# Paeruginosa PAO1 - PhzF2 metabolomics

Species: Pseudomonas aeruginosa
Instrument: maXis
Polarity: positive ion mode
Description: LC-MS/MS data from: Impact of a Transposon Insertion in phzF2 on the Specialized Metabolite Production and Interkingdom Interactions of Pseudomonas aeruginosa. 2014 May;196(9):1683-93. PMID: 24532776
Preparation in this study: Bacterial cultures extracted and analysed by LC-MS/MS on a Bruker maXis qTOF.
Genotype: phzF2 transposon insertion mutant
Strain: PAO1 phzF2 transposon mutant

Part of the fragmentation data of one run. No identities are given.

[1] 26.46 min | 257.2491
mz,intensity
101.119,86
130.064,106
131.085,75
137.061,75
144.045,71
158.057,88
159.067,999
162.054,261
172.077,369
173.081,110
175.065,65
176.065,88
186.089,316
200.105,114

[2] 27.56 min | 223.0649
mz,intensity
97.944,98
119.081,98
133.012,143
151.022,98
152.065,95
153.016,98
160.947,92
164.969,92
165.039,92
175.985,101
190.999,999
192.998,162
207.036,422
209.013,512

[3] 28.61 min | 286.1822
mz,intensity
146.060,159
158.060,165
159.066,375
162.054,121
171.068,136
172.075,262
184.076,999
185.081,333
186.054,161
198.090,797
199.096,138
212.107,148
226.124,104
240.138,172

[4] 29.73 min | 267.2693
mz,intensity
130.988,67
145.056,74
154.035,86
158.059,74
159.067,312
159.982,90
168.015,71
168.082,176
172.076,162
184.074,999
185.082,554
186.091,219
198.093,147
198.115,88

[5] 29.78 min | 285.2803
mz,intensity
120.042,111
144.044,145
158.063,111
159.068,999
160.077,125
162.054,171
172.077,418
173.080,113
175.057,111
184.076,102
185.082,105
186.092,511
188.072,119
242.147,139

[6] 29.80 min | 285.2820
mz,intensity
144.045,100
158.060,208
159.068,999
162.054,334
172.076,208
173.084,59
184.078,68
186.092,437
188.070,67
198.086,64
199.098,66
214.125,102
228.138,94
270.185,74

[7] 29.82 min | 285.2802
mz,intensity
116.051,44
120.045,101
130.065,49
144.044,158
158.060,88
159.068,999
162.055,301
172.077,325
175.061,122
186.092,231
200.106,61
214.120,81
228.129,55
270.187,36

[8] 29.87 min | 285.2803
mz,intensity
130.064,52
144.045,79
158.061,114
159.068,999
162.053,262
172.077,206
173.083,67
175.063,66
186.092,204
214.119,56
228.135,32
242.153,35
256.167,33
270.187,49

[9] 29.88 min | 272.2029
mz,intensity
130.065,20
144.045,18
159.068,533
160.071,67
168.081,20
172.076,257
173.081,72
174.086,22
184.076,170
185.081,95
186.089,76
199.098,23
270.188,71
272.201,999

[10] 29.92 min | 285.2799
mz,intensity
109.063,60
130.067,72
135.116,72
144.042,122
158.063,116
159.067,999
160.075,103
162.055,130
172.073,412
175.063,93
186.092,267
214.119,73
228.137,84
270.192,85

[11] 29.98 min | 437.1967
mz,intensity
105.072,91
141.958,81
155.006,71
157.993,91
205.200,89
217.030,79
265.256,81
296.972,84
301.197,68
303.122,104
321.256,81
323.116,66
397.156,66
437.193,999

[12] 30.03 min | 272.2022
mz,intensity
118.000,63
119.092,69
145.046,54
146.986,54
159.067,190
160.066,58
172.077,186
173.080,60
174.093,73
176.904,56
184.072,113
185.079,119
270.180,73
272.201,999

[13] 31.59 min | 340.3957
mz,intensity
106.854,42
123.121,72
229.114,64
240.231,46
242.100,64
247.116,74
256.262,128
295.118,72
340.393,999

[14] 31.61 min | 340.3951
mz,intensity
95.087,84
97.101,84
113.063,109
145.934,81
166.163,87
167.072,90
245.221,95
256.275,101
257.273,109
262.958,109
265.121,90
301.177,101
323.235,87
340.393,999

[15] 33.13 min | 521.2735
mz,intensity
104.990,91
177.962,74
205.084,180
215.098,76
223.057,69
233.109,79
241.234,104
329.168,79
351.138,999
352.142,187
379.171,679
380.176,131
463.236,128
464.227,76

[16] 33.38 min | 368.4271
mz,intensity
99.117,11
119.084,10
143.982,9
184.891,10
191.039,15
220.798,12
241.080,11
259.245,11
298.940,14
299.181,13
307.298,10
309.261,10
366.904,10
368.426,999

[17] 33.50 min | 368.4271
mz,intensity
96.921,24
98.060,26
105.076,33
107.967,30
118.037,29
129.049,24
184.062,29
184.890,25
187.144,30
197.978,26
284.313,24
322.914,25
333.078,26
368.427,999

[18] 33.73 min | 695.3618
mz,intensity
158.965,77
289.004,85
356.904,88
366.910,83
379.187,80
409.160,77
424.054,88
439.360,96
525.230,999
526.229,429
527.241,136
528.226,77
591.500,80
695.359,616

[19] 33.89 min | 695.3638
mz,intensity
135.005,41
171.022,44
218.084,40
233.115,76
251.050,75
288.920,52
371.111,39
379.156,45
525.230,999
526.232,457
527.231,167
543.253,39
693.092,41
695.362,390

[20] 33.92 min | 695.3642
mz,intensity
156.977,47
158.962,79
180.107,49
204.082,64
225.025,47
233.118,68
251.050,53
383.129,52
525.231,999
526.234,316
527.227,52
553.075,49
626.278,52
695.368,600

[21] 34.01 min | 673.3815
mz,intensity
158.963,148
168.056,98
169.049,109
211.126,148
315.106,124
317.122,88
333.120,96
381.259,507
503.247,171
504.258,109
527.324,241
528.319,153
577.530,96
673.386,999

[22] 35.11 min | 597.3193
mz,intensity
158.094,100
158.959,149
160.839,88
173.131,73
226.952,73
247.248,70
308.234,91
341.320,129
430.921,88
435.169,82
461.266,79
511.284,79
527.351,76
597.317,999

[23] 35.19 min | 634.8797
mz,intensity
137.012,104
158.964,423
226.952,999
294.944,132
340.170,78
362.927,153
365.126,101
365.206,78
366.911,78
455.164,75
521.869,92
536.214,75
536.408,75
621.285,89

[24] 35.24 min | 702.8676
mz,intensity
158.962,362
177.104,68
226.952,999
227.961,106
244.970,78
294.938,172
295.084,74
361.233,63
362.917,102
376.188,57
410.277,59
505.261,61
521.443,133
700.401,143

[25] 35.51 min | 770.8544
mz,intensity
158.971,225
159.968,121
195.005,232
226.952,999
227.948,111
282.067,107
283.007,111
294.935,439
295.102,107
362.924,176
365.135,107
371.334,124
430.921,339
435.285,111

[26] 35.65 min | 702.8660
mz,intensity
158.965,309
159.983,90
161.016,83
226.951,999
255.162,78
265.968,80
294.935,296
295.942,80
341.018,98
362.931,156
379.913,78
413.196,90
430.919,176
521.408,176

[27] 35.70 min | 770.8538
mz,intensity
158.964,300
167.948,97
168.062,103
195.004,305
226.952,999
227.955,157
263.075,103
294.942,351
296.909,100
344.965,100
362.923,200
363.926,140
430.917,386
456.294,113

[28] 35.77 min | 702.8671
mz,intensity
158.964,415
159.965,92
207.997,79
226.950,999
227.961,79
268.987,82
294.938,420
362.930,176
363.934,143
366.930,87
424.281,87
430.920,94
521.404,145
699.413,94

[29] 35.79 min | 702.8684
mz,intensity
158.960,182
226.953,999
227.205,56
244.970,64
294.943,156
297.083,77
298.972,58
345.109,71
362.928,128
430.891,128
430.926,81
451.217,56
521.422,130
665.561,77

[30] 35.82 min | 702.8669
mz,intensity
158.963,261
159.965,93
181.135,93
199.134,103
226.952,999
294.936,193
317.213,121
349.275,121
362.929,156
364.942,100
423.220,106
430.911,103
521.420,112
593.289,103

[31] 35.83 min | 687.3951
mz,intensity
127.043,105
194.997,97
226.952,150
315.105,164
373.092,86
395.283,422
396.281,155
397.281,197
465.232,86
503.248,216
505.261,117
535.220,89
541.332,133
687.397,999

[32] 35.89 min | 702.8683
mz,intensity
158.965,392
184.073,102
226.950,999
227.950,167
257.155,94
294.938,165
297.275,91
356.082,99
361.259,88
362.925,139
365.115,91
414.941,91
430.911,145
590.400,91

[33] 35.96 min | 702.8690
mz,intensity
135.114,113
155.012,97
158.963,269
177.117,100
226.952,999
227.954,91
294.937,542
295.932,94
355.071,138
362.928,232
407.281,149
500.184,116
699.397,310
700.401,280

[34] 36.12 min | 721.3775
mz,intensity
111.122,75
126.056,75
131.068,77
177.108,84
257.031,72
270.971,77
301.143,77
467.349,88
475.218,75
525.231,999
526.234,204
527.233,111
577.527,154
721.381,421

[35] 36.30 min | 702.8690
mz,intensity
158.963,528
226.951,999
227.954,96
228.958,173
240.972,85
269.131,91
294.938,272
295.942,110
362.929,402
363.919,99
397.242,88
407.257,96
634.897,94
700.403,88

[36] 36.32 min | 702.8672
mz,intensity
158.964,496
207.998,71
226.950,999
227.080,73
227.951,125
293.211,93
294.942,373
306.916,77
362.930,257
430.928,114
431.917,73
438.278,75
522.431,77
700.369,112

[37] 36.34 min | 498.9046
mz,intensity
90.978,160
133.083,103
137.003,77
158.964,999
159.975,72
171.010,92
205.908,74
226.953,475
294.932,86
294.958,89
330.296,74
372.808,74
441.287,80
497.335,94

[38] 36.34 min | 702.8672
mz,intensity
90.979,73
135.008,75
158.966,266
159.968,152
226.951,999
227.955,73
279.088,68
294.943,336
301.144,68
362.927,188
371.112,73
434.903,89
521.410,132
700.407,70

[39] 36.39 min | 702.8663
mz,intensity
135.006,62
158.962,311
226.951,999
227.961,81
228.962,72
294.940,263
341.312,66
362.927,166
377.199,64
413.281,60
423.163,60
430.917,108
688.424,62
700.422,70

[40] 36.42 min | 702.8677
mz,intensity
128.952,77
134.087,91
158.962,142
163.111,82
226.950,999
227.951,151
294.938,127
297.011,91
323.265,84
362.927,185
430.934,135
498.906,161
521.419,163
564.519,86

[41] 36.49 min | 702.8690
mz,intensity
90.976,110
158.131,60
158.963,193
226.951,999
278.227,60
294.936,105
295.941,78
362.928,121
366.896,58
385.244,61
427.314,67
430.910,90
507.391,60
635.388,61

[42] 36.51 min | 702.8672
mz,intensity
90.977,73
133.080,82
158.964,534
226.952,999
228.961,127
264.927,77
269.183,95
294.939,236
294.971,75
297.255,114
362.923,150
538.364,82
700.361,73
700.435,84

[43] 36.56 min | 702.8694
mz,intensity
90.981,88
95.087,88
158.967,355
226.952,999
227.955,226
228.958,116
294.941,196
354.328,91
355.063,91
362.927,317
407.291,88
430.916,196
521.424,96
699.382,108

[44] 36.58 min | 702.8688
mz,intensity
158.964,185
159.970,74
226.953,999
227.015,85
227.961,74
229.004,65
294.940,203
299.062,72
362.927,227
364.926,68
414.962,81
430.926,129
615.356,63
699.371,118

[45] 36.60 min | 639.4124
mz,intensity
137.005,98
158.964,91
198.971,96
226.952,283
255.231,267
281.245,123
283.263,203
284.268,114
309.277,144
310.286,157
311.295,112
373.307,116
503.232,89
639.409,999

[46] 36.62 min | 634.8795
mz,intensity
121.098,77
158.963,359
226.952,999
253.219,123
255.234,99
281.248,93
283.269,92
291.230,119
292.240,68
306.901,70
309.283,172
311.290,68
362.927,73
430.936,88

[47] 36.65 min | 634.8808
mz,intensity
121.061,65
133.085,176
158.962,533
177.106,120
194.126,71
195.005,77
209.126,69
226.951,999
227.206,61
255.231,89
283.262,105
291.229,91
294.942,164
362.934,75

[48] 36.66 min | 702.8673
mz,intensity
158.962,295
184.140,68
199.133,93
226.952,999
227.956,142
235.027,70
294.937,241
295.944,68
312.299,82
362.928,159
407.262,70
430.919,105
521.439,70
699.393,87

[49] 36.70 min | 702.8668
mz,intensity
90.975,69
158.965,246
207.992,69
226.952,999
227.209,75
228.950,73
229.187,80
294.942,286
356.075,69
362.929,300
430.911,69
461.266,75
500.928,73
602.375,75

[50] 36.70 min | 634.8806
mz,intensity
90.977,140
158.964,231
177.111,150
226.952,999
227.959,166
247.214,82
255.228,98
283.273,88
291.238,79
294.939,159
309.274,81
335.260,64
362.902,79
362.944,98

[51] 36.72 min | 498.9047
mz,intensity
90.973,61
137.001,65
158.965,999
167.157,61
171.009,55
226.950,231
228.985,63
287.127,59
361.194,73
362.224,69
392.292,61
496.267,57
496.343,65
497.287,63

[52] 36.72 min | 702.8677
mz,intensity
90.977,73
111.069,82
158.965,579
226.170,77
226.952,999
230.931,75
263.233,73
294.944,300
295.943,75
362.920,190
371.092,75
416.088,82
430.912,80
639.406,82

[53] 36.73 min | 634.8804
mz,intensity
133.088,147
147.086,65
158.964,506
165.091,61
171.017,60
226.953,999
281.249,105
291.232,63
294.943,109
309.255,60
317.255,102
343.119,61
362.933,86
461.322,60

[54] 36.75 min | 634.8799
mz,intensity
133.088,79
135.110,69
158.965,301
159.971,69
203.262,69
226.951,999
228.952,117
255.225,73
282.257,115
291.231,125
294.945,222
309.278,82
379.178,77
417.274,75

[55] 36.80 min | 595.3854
mz,intensity
155.014,69
190.910,105
217.080,85
252.951,72
271.187,83
281.091,69
283.263,74
309.331,74
324.263,78
332.159,74
422.336,83
509.261,69
525.802,72
595.386,999

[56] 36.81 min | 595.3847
mz,intensity
158.962,67
213.115,59
228.957,63
249.203,71
372.349,57
379.183,59
387.174,73
400.371,55
495.412,54
525.301,52
549.297,54
558.351,61
592.498,57
595.380,999

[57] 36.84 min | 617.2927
mz,intensity
223.098,39
226.951,40
227.194,38
233.113,69
347.236,41
379.059,38
379.172,999
380.174,167
381.176,87
385.240,43
386.243,44
467.240,63
549.302,299
550.306,122

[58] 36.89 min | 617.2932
mz,intensity
178.997,51
215.095,63
345.244,70
379.171,999
380.174,252
381.165,57
385.236,74
428.289,54
467.250,87
481.247,51
549.304,533
549.409,59
550.305,132
551.305,130

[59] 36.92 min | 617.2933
mz,intensity
126.065,53
149.032,53
198.995,47
233.122,48
307.727,48
321.150,64
379.172,999
380.175,335
381.174,47
385.227,60
467.221,84
506.257,50
549.301,331
550.303,185

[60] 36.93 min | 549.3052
mz,intensity
104.993,37
215.101,26
233.111,71
234.118,20
378.928,27
379.172,999
380.174,203
381.179,52
407.204,20
549.297,50

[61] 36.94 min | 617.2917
mz,intensity
271.138,53
311.252,50
345.223,65
354.424,58
379.171,999
380.178,275
385.240,51
467.233,98
516.257,64
549.195,55
549.303,307
550.309,108
551.306,103
615.541,55

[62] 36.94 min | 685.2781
mz,intensity
133.085,89
323.247,91
341.312,180
346.255,103
379.170,999
380.170,214
385.231,194
386.243,140
407.192,93
467.234,263
549.306,642
550.299,278
551.307,106
683.425,167

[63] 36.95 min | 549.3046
mz,intensity
104.993,27
149.019,24
209.044,33
215.101,33
233.113,70
293.135,23
379.171,999
380.176,234
381.179,39
461.269,20

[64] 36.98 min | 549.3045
mz,intensity
104.990,45
133.085,47
134.094,41
149.018,44
155.146,39
215.103,83
233.112,112
293.146,40
345.237,101
379.171,999
380.175,266
381.177,49
382.181,45
549.312,43

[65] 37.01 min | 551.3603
mz,intensity
149.018,135
216.109,58
233.107,261
239.086,60
345.240,198
353.136,96
379.170,959
380.177,275
381.177,139
444.263,64
477.325,60
531.563,64
549.397,60
551.358,999

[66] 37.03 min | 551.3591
mz,intensity
130.927,54
194.051,52
211.059,65
215.113,56
346.225,92
351.136,113
379.171,417
380.173,56
381.174,52
445.269,69
451.255,59
481.262,56
549.300,56
551.358,999

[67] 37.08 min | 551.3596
mz,intensity
176.998,52
200.103,65
209.049,65
233.110,49
294.146,71
345.227,108
351.146,90
378.982,55
379.163,109
380.173,47
417.294,46
443.264,80
482.064,50
551.358,999

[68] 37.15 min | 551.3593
mz,intensity
158.968,124
188.100,69
212.036,73
225.052,87
233.113,87
247.088,71
325.213,76
342.311,71
345.182,137
351.138,85
355.058,135
413.996,82
517.289,80
551.358,999

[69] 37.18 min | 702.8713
mz,intensity
101.965,59
117.097,49
137.012,47
158.962,78
202.126,55
226.047,48
226.952,999
228.964,49
255.168,54
289.942,45
294.937,261
362.929,181
364.955,51
430.918,67

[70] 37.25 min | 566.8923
mz,intensity
158.964,797
165.052,82
170.040,85
193.124,82
226.951,999
227.948,147
228.964,100
229.000,87
273.910,80
294.942,207
310.302,122
364.894,122
483.265,95
564.114,92

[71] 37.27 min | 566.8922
mz,intensity
133.085,92
151.072,71
158.964,795
159.965,102
169.033,84
226.951,999
229.015,100
281.219,79
294.937,231
296.943,84
362.906,76
473.338,84
565.134,73
565.312,71

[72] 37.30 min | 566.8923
mz,intensity
90.977,70
149.010,66
158.963,746
226.876,88
226.950,999
227.964,79
228.224,92
293.174,75
294.938,189
309.329,81
362.930,90
401.348,59
432.239,64
509.307,62

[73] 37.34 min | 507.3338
mz,intensity
106.944,58
128.081,53
135.005,40
136.066,51
153.007,56
153.125,40
176.979,46
184.102,58
194.026,54
226.960,51
382.164,46
441.269,46
504.290,69
507.328,999

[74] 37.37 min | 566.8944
mz,intensity
90.976,171
158.964,740
160.965,93
226.951,999
228.956,81
239.126,93
294.940,192
298.999,105
317.180,116
340.353,84
429.179,84
465.248,102
483.263,81
547.429,93

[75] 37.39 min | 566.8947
mz,intensity
90.976,82
158.964,999
159.962,79
226.894,97
226.953,949
228.985,97
269.303,92
294.940,200
310.302,84
312.338,105
361.213,84
385.349,89
465.232,84
565.245,95

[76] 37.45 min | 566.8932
mz,intensity
147.078,67
158.963,556
161.021,69
163.009,69
176.974,78
226.950,999
227.188,73
227.952,71
233.113,67
294.936,116
402.281,69
465.231,69
474.303,67
483.249,107

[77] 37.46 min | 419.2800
mz,intensity
107.086,72
142.063,127
146.982,93
149.023,74
150.032,62
171.064,58
221.066,123
262.092,60
293.122,68
321.144,156
331.885,74
414.811,66
417.297,60
419.277,999

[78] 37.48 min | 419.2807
mz,intensity
95.052,72
142.061,95
146.988,69
147.008,91
155.066,91
200.106,72
275.157,78
293.136,156
333.174,85
348.194,74
349.191,76
361.203,69
417.212,78
419.279,999

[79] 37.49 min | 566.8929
mz,intensity
90.976,110
158.965,625
159.963,68
184.892,57
221.113,65
226.952,999
263.269,57
268.130,55
294.940,93
298.919,63
311.270,74
361.142,66
362.924,59
414.212,57

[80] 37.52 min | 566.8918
mz,intensity
90.974,140
138.016,58
149.020,56
158.964,496
176.969,54
195.111,53
226.951,999
228.964,49
294.939,134
295.946,53
301.174,53
361.078,56
483.249,59
552.530,51

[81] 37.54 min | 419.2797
mz,intensity
141.816,53
146.981,65
148.981,58
155.068,48
171.060,62
199.097,92
221.060,55
262.082,58
293.142,209
321.135,50
321.156,91
333.181,53
349.186,56
419.282,999

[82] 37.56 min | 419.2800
mz,intensity
111.046,72
112.051,81
146.984,101
149.022,79
171.067,68
203.045,87
221.054,118
226.194,72
293.135,66
362.209,77
363.220,66
366.176,66
375.223,63
419.276,999

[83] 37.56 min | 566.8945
mz,intensity
90.981,64
134.087,64
135.114,62
158.964,808
159.965,74
161.019,70
193.052,78
226.953,999
227.956,64
294.938,105
362.917,70
405.163,72
533.348,62
565.275,82

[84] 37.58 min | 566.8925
mz,intensity
90.977,77
119.019,66
158.963,303
159.196,58
159.968,58
226.951,999
227.950,91
293.010,58
294.934,109
294.941,60
310.313,69
523.157,66
564.565,62
565.309,78

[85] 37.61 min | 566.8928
mz,intensity
90.981,92
133.085,67
158.964,614
174.075,76
226.952,999
227.950,67
252.863,74
267.043,67
294.934,166
297.142,72
312.324,65
362.930,74
365.210,83
408.888,78

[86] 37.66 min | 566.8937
mz,intensity
158.965,819
161.019,74
176.982,58
189.049,58
226.952,999
228.949,79
230.968,58
261.146,68
294.940,128
343.230,60
360.332,83
562.583,60
565.105,112
565.289,79

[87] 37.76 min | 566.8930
mz,intensity
91.982,64
158.965,657
159.960,66
226.953,999
227.952,79
234.979,58
279.164,73
294.949,152
299.303,69
303.191,54
393.216,64
433.063,60
563.825,69
565.323,85

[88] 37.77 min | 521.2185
mz,intensity
105.033,85
140.976,42
149.054,41
177.090,317
178.096,42
246.038,78
345.136,48
377.197,38
379.198,63
399.185,69
400.181,37
518.305,92
519.299,153
521.215,999

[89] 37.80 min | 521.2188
mz,intensity
105.033,117
155.934,70
177.089,515
178.095,138
205.081,89
227.035,64
255.143,68
288.106,74
323.257,66
377.199,64
399.182,169
518.295,187
519.301,377
521.218,999

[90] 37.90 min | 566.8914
mz,intensity
150.061,61
158.964,727
160.966,58
226.952,999
227.202,65
227.953,99
228.951,63
294.938,61
295.940,88
310.317,61
361.343,56
419.285,75
432.972,60
563.098,61

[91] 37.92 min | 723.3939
mz,intensity
192.001,77
221.850,81
226.954,166
251.047,133
362.921,79
379.161,77
387.050,81
525.230,999
526.224,222
527.232,83
553.260,498
554.256,117
721.456,87
723.395,487
